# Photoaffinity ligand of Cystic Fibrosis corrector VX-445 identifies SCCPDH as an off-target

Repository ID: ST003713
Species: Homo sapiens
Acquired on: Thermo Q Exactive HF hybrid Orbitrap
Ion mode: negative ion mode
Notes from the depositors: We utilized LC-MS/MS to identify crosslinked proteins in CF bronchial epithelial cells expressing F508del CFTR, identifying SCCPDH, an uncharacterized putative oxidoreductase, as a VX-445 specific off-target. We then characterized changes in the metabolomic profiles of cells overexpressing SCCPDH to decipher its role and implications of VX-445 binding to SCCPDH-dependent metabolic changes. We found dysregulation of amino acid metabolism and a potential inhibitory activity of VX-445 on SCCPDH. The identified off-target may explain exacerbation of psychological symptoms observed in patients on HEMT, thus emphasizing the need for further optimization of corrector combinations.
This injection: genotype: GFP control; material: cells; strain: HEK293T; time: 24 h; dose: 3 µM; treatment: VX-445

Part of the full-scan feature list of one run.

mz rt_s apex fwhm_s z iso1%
295.137 80 2.6e4 3 - -
627.029 80 2.3e4 2 - -
477.018 80 2.3e4 19 - -
137.060 80 2.2e4 11 - -
225.113 80 2.2e4 7 - -
227.092 81 7.5e4 5 - -
144.991 81 5.9e4 22 - -
172.991 81 5.9e4 4 - -
305.124 81 4.9e4 4 - -
363.166 81 3.1e4 12 - -
99.926 81 2.8e4 65 - -
447.188 81 2.8e4 11 - -
301.129 81 2.6e4 13 - -
271.155 81 2.1e4 6 - -
315.145 81 4.4e4 7 - -
505.011 81 2.7e4 17 - -
204.989 81 2.5e4 25 - -
197.003 81 2.2e4 20 - -
543.010 81 2.1e4 4 - -
455.349 81 2.1e4 2 - -
155.071 81 5.8e4 9 - -
162.982 81 3.7e4 19 - -
365.182 81 3.0e4 4 - -
529.030 81 2.4e4 48 - -
254.990 81 2.3e4 14 - -
216.993 81 2.3e4 12 - -
495.245 81 2.2e4 7 - -
241.108 81 1.0e5 6 1 15
333.156 81 8.3e4 6 1 19
310.164 81 4.3e4 4 - -
465.234 81 4.0e4 9 - -
128.996 81 3.2e4 27 - -
257.005 81 2.9e4 14 - -
132.990 81 2.1e4 19 - -
201.113 82 1.5e5 4 1 11
345.155 82 1.2e5 5 1 23
317.124 82 1.0e5 4 - -
407.192 82 7.7e4 6 1 22
391.198 82 7.1e4 7 - -
493.229 82 5.9e4 11 - -
421.208 82 3.4e4 6 - -
164.996 82 2.7e4 22 - -
475.022 82 2.4e4 19 - -
197.081 82 2.4e4 6 - -
485.005 82 2.2e4 7 - -
379.197 82 2.1e4 7 - -
173.118 82 1.0e5 5 - -
317.160 82 7.7e4 6 - -
87.009 82 7.2e4 12 - -
323.013 82 6.4e4 19 - -
271.119 82 5.3e4 8 - -
226.995 82 4.9e4 56 - -
393.177 82 3.6e4 5 - -
225.149 82 2.5e4 6 - -
255.124 82 2.4e4 12 - -
118.992 82 2.3e4 18 - -
441.334 82 2.2e4 3 - -
106.040 82 9.1e4 1 - -
273.134 82 6.9e4 9 - -
209.004 82 4.7e4 20 - -
157.086 82 4.0e4 8 - -
567.266 82 3.2e4 4 - -
174.998 82 2.3e4 20 - -
304.987 82 2.3e4 23 - -
511.022 82 2.3e4 19 - -
289.129 82 9.2e4 5 - -
391.001 82 4.8e4 61 - -
481.229 82 3.7e4 8 - -
190.993 82 2.3e4 20 - -
228.990 82 2.1e4 11 - -
185.081 83 7.9e4 8 - -
108.045 83 3.5e4 3 - -
483.009 83 3.3e4 20 - -
501.036 83 2.5e4 19 - -
173.003 83 2.3e4 20 - -
539.271 83 2.1e4 9 - -
188.100 83 6.7e4 4 - -
182.987 83 2.2e4 21 - -
479.034 83 2.2e4 20 - -
135.970 83 6.5e4 4 - -
401.005 83 4.0e4 14 - -
202.993 83 3.0e4 28 - -
286.996 83 3.0e4 23 - -
239.129 84 4.7e4 4 - -
329.161 84 3.8e4 11 - -
125.096 84 3.0e4 7 - -
331.140 84 4.9e4 5 - -
195.139 84 2.5e4 4 - -
561.037 84 2.3e4 20 - -
236.999 84 2.1e4 19 - -
236.096 84 1.2e5 4 - -
159.102 84 5.5e4 6 - -
269.140 84 2.4e4 14 - -
169.086 84 2.4e4 14 - -
180.878 85 4.3e4 2 - -
262.995 85 2.4e4 23 - -
157.871 85 2.4e4 4 - -
146.987 85 4.3e4 20 - -
265.011 85 2.2e4 10 - -
170.985 85 5.9e4 3 - -
